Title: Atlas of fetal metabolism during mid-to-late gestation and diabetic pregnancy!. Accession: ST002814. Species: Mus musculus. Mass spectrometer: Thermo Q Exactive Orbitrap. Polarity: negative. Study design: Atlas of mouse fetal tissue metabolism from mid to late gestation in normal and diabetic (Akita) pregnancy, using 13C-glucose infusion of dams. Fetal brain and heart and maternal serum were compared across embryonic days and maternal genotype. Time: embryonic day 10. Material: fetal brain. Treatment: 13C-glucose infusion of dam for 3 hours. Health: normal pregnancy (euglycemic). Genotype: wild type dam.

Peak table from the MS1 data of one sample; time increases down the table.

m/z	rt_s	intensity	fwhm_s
350.868	1216	2.0e4	43
370.850	1216	1.3e4	71
178.902	1216	1.3e4	214
280.881	1216	1.2e4	53
158.942	1230	2.9e4	181
182.930	1237	5.7e4	43
183.030	1237	2.2e4	14
224.914	1237	2.2e4	178
78.957	1244	2.1e4	224
200.956	1248	7.5e4	158
120.971	1251	1.6e5	265
266.928	1251	3.2e4	158
296.881	1251	1.7e4	183
306.896	1251	1.5e4	158
178.974	1255	2.9e4	158
182.980	1255	2.0e4	28
189.957	1255	1.2e4	154
134.984	1258	6.8e4	165
300.915	1258	1.5e4	158
276.900	1262	1.7e4	174
184.987	1265	1.5e4	106
294.910	1272	3.4e4	167
176.940	1272	2.7e4	161
198.948	1272	1.4e4	175
122.966	1276	1.9e5	198
118.950	1276	2.1e4	181
254.930	1276	2.0e4	137
182.937	1280	4.3e4	53
182.898	1280	2.3e4	38
136.960	1280	1.5e4	178
96.958	1283	1.2e4	210
234.943	1287	3.6e4	158
184.951	1297	1.6e4	81
232.948	1300	1.8e4	147
166.060	1300	1.4e4	141
194.951	1308	1.1e5	165
138.981	1308	1.3e4	200
141.965	1311	1.7e4	151
372.875	1311	1.2e4	168
194.963	1315	1.9e4	148
251.946	1315	1.7e4	174
252.942	1318	2.1e4	164
152.982	1322	3.4e4	148
234.931	1322	1.7e4	154
255.917	1322	1.5e4	161
154.970	1325	3.7e4	148
276.925	1325	1.2e4	151
250.946	1328	1.7e5	171
254.918	1328	1.1e5	171
176.934	1328	4.9e4	161
172.969	1336	2.0e5	175
168.959	1336	4.1e4	144
288.069	1336	1.9e4	167
292.915	1336	1.5e4	119
192.974	1339	2.4e4	151
156.947	1339	1.3e4	148
154.958	1342	4.7e4	175
258.947	1342	1.5e4	151
300.903	1342	1.4e4	154
312.909	1342	1.3e4	144
173.968	1342	1.2e4	165
182.931	1346	2.9e4	31
212.949	1346	2.2e4	140
148.960	1349	3.3e4	133
113.034	1349	2.1e4	156
192.918	1349	1.3e4	151
99.018	1349	1.2e4	267
284.047	1349	1.1e4	140
75.993	1349	1.1e4	165
238.947	1353	1.6e4	144
175.061	1353	1.4e4	90
123.018	1353	1.1e4	192
304.919	1353	1.1e4	126
90.970	1356	2.0e5	186
156.941	1356	1.7e5	154
140.964	1356	1.4e5	158
180.956	1356	1.1e5	158
74.992	1356	7.7e4	186
134.959	1356	4.5e4	183
114.950	1356	4.4e4	179
268.070	1356	3.6e4	143
158.974	1356	2.8e4	158
243.979	1356	2.7e4	241
280.904	1356	2.7e4	140
132.983	1356	2.6e4	137
172.975	1356	2.1e4	137
305.993	1356	2.0e4	133
214.932	1356	1.9e4	126
142.961	1356	1.8e4	154
256.889	1356	1.7e4	109
110.034	1356	1.5e4	136
190.917	1356	1.4e4	109
76.990	1356	1.4e4	204
140.045	1356	1.3e4	90
222.914	1360	1.0e5	151
140.976	1360	8.5e4	198
246.928	1360	6.4e4	158
109.039	1360	6.2e4	115
83.023	1360	3.9e4	119
136.050	1360	3.9e4	90
125.034	1360	3.2e4	126
148.050	1360	2.4e4	87
122.034	1360	2.4e4	111
262.906	1360	2.4e4	126
312.900	1360	2.3e4	154
188.953	1360	2.2e4	123
290.015	1360	2.2e4	129
134.034	1360	2.1e4	73
166.060	1360	2.0e4	59
107.023	1360	1.8e4	94
97.039	1360	1.7e4	126
95.023	1360	1.6e4	138
152.045	1360	1.6e4	80
108.019	1360	1.5e4	87
206.936	1360	1.4e4	151
82.028	1360	1.3e4	184
91.028	1360	1.3e4	84
92.024	1360	1.3e4	130
164.045	1360	1.2e4	87
371.964	1360	1.2e4	111
188.938	1363	1.5e5	191
184.966	1363	1.1e5	227
228.931	1363	1.1e5	181
106.039	1363	8.5e4	115
166.956	1363	6.2e4	202
206.948	1363	6.1e4	195
162.959	1363	4.4e4	174
294.902	1363	3.2e4	174
121.039	1363	2.4e4	254
132.055	1363	2.0e4	121
124.050	1363	1.5e4	98
288.885	1363	1.2e4	147
107.035	1363	1.2e4	79
150.065	1363	1.1e4	90
182.996	1367	2.4e4	62
334.894	1367	1.6e4	37
182.927	1367	1.3e4	27
116.927	1370	2.6e5	26
194.904	1370	1.5e5	26
339.198	1370	6.9e4	23
354.877	1370	4.4e4	163
117.927	1370	2.7e4	26
195.904	1370	2.5e4	23
376.858	1370	2.5e4	171
392.861	1370	2.2e4	33
311.294	1370	1.7e4	47
143.914	1370	1.5e4	40
114.932	1370	1.2e4	30
447.994	1370	1.2e4	170
311.167	1373	2.2e5	23
325.183	1373	1.9e5	26
328.923	1373	1.3e5	145
406.900	1373	7.3e4	26
314.884	1373	6.3e4	149
235.120	1373	6.1e4	23
173.956	1373	5.0e4	30
292.190	1373	3.4e4	23
265.147	1373	3.4e4	23
377.981	1373	2.7e4	43
332.895	1373	2.6e4	146
221.153	1373	2.6e4	20
182.945	1373	2.2e4	33
336.866	1373	2.2e4	166
414.843	1373	2.2e4	33
207.010	1373	1.8e4	30
148.951	1373	1.6e4	20
253.143	1373	1.4e4	20
272.882	1373	1.4e4	23
234.149	1373	1.2e4	20
315.884	1373	1.2e4	44
207.138	1373	1.1e4	13
170.995	1376	2.4e5	47
490.871	1376	1.2e5	20
492.869	1376	9.0e4	20
297.151	1376	8.6e4	23
189.130	1376	6.6e4	20
488.875	1376	5.9e4	20
312.010	1376	5.7e4	58
494.865	1376	4.1e4	20
226.180	1376	3.6e4	37
318.903	1376	3.0e4	20
316.906	1376	2.3e4	20
276.195	1376	1.9e4	20
430.869	1376	1.7e4	17
428.871	1376	1.7e4	16
171.958	1376	1.6e4	85
299.258	1376	1.5e4	30
235.132	1376	1.2e4	17
235.180	1380	1.0e5	23
154.946	1380	6.5e4	30
232.923	1380	4.3e4	30
174.953	1380	3.3e4	26
247.180	1380	2.7e4	23
133.064	1380	2.5e4	20
134.971	1380	2.3e4	202
361.258	1380	2.2e4	20
308.056	1380	2.1e4	177
160.075	1380	2.0e4	27
194.939	1380	2.0e4	47
182.979	1380	2.0e4	30
208.933	1380	1.6e4	45
195.101	1380	1.6e4	20
166.060	1380	1.6e4	48
236.164	1380	1.6e4	23
248.164	1380	1.5e4	20
286.012	1380	1.3e4	156
118.007	1380	1.2e4	262
205.158	1383	4.7e4	20
248.972	1383	4.5e4	13
182.937	1383	4.2e4	44
233.190	1383	3.0e4	16
183.030	1383	2.7e4	37
123.900	1383	2.6e4	48
158.910	1383	2.0e4	23
105.934	1383	2.0e4	44
278.186	1383	1.8e4	13
160.910	1383	1.7e4	20
329.286	1383	1.6e4	27
336.325	1383	1.5e4	23
184.892	1383	1.5e4	58
176.842	1383	1.3e4	16
191.018	1386	6.1e4	72
114.935	1386	4.7e4	145
235.952	1386	3.4e4	37
163.111	1386	2.9e4	17
167.117	1386	2.8e4	33
116.933	1386	2.4e4	113
275.089	1386	1.3e4	20
94.989	1386	1.3e4	232
220.886	1390	1.3e4	27
182.935	1393	6.9e4	97
120.044	1393	2.6e4	34
94.968	1393	1.5e4	102
166.045	1393	1.5e4	121
182.991	1400	5.2e4	34
411.088	1400	1.9e4	91
182.939	1400	1.9e4	22
290.901	1400	1.2e4	81
224.929	1404	2.0e4	131
184.989	1404	1.8e4	88
166.077	1404	1.4e4	43
185.026	1404	1.4e4	38
182.981	1411	2.4e4	32
109.940	1411	1.6e4	125
133.012	1411	1.3e4	102
183.027	1415	3.9e4	39
167.052	1415	1.8e4	90
200.910	1415	1.6e4	103
136.940	1415	1.2e4	114
184.936	1418	6.7e4	145
124.006	1418	1.8e4	117
182.954	1422	6.9e4	284
186.932	1422	2.6e4	131
398.019	1422	1.8e4	121
182.991	1425	4.8e4	32
374.042	1425	1.7e4	157
257.923	1425	1.6e4	188
139.936	1429	5.3e4	132
141.936	1429	1.4e4	93
138.942	1429	1.3e4	118
396.023	1432	3.6e4	149
77.013	1432	1.2e4	57
209.029	1432	1.1e4	264
183.030	1436	3.3e4	21
182.930	1439	3.2e4	25
106.039	1443	1.0e5	15
182.978	1447	2.5e4	36
166.045	1447	1.7e4	92
182.927	1447	1.3e4	40
336.897	1454	2.8e4	152
167.052	1454	1.7e4	29
237.133	1454	1.6e4	316
302.926	1461	1.3e4	146
184.986	1468	2.0e4	65
166.029	1472	1.7e4	141
182.989	1479	5.4e4	40
166.075	1479	1.8e4	158
166.045	1479	1.7e4	18
166.060	1483	1.6e4	82
380.904	1483	1.2e4	136
182.930	1490	4.1e4	54
163.986	1490	1.3e4	185
182.896	1493	4.2e4	100
182.937	1497	6.0e4	43
242.960	1497	1.9e4	150
166.044	1497	1.5e4	25
264.942	1497	1.2e4	167
182.997	1500	2.2e4	36
470.006	1500	2.1e4	178
259.919	1508	1.3e4	181
166.045	1518	1.9e4	53
165.996	1518	1.3e4	135
182.991	1522	5.7e4	133
167.052	1529	2.7e4	39
183.030	1536	2.6e4	28
166.059	1536	1.8e4	91
183.028	1547	4.2e4	95
184.988	1547	2.0e4	98
166.060	1564	2.1e4	66
182.981	1564	1.4e4	28
77.013	1564	1.4e4	156
182.945	1571	2.3e4	84
166.030	1574	2.0e4	98
99.007	1581	1.2e4	35
182.897	1599	4.1e4	53
182.979	1602	2.7e4	42
166.059	1602	1.9e4	48
167.052	1609	2.1e4	80
184.989	1616	1.7e4	73
77.013	1620	1.5e4	42
182.930	1627	3.7e4	31
167.052	1630	2.2e4	24
183.028	1633	4.7e4	21
167.052	1647	2.2e4	21
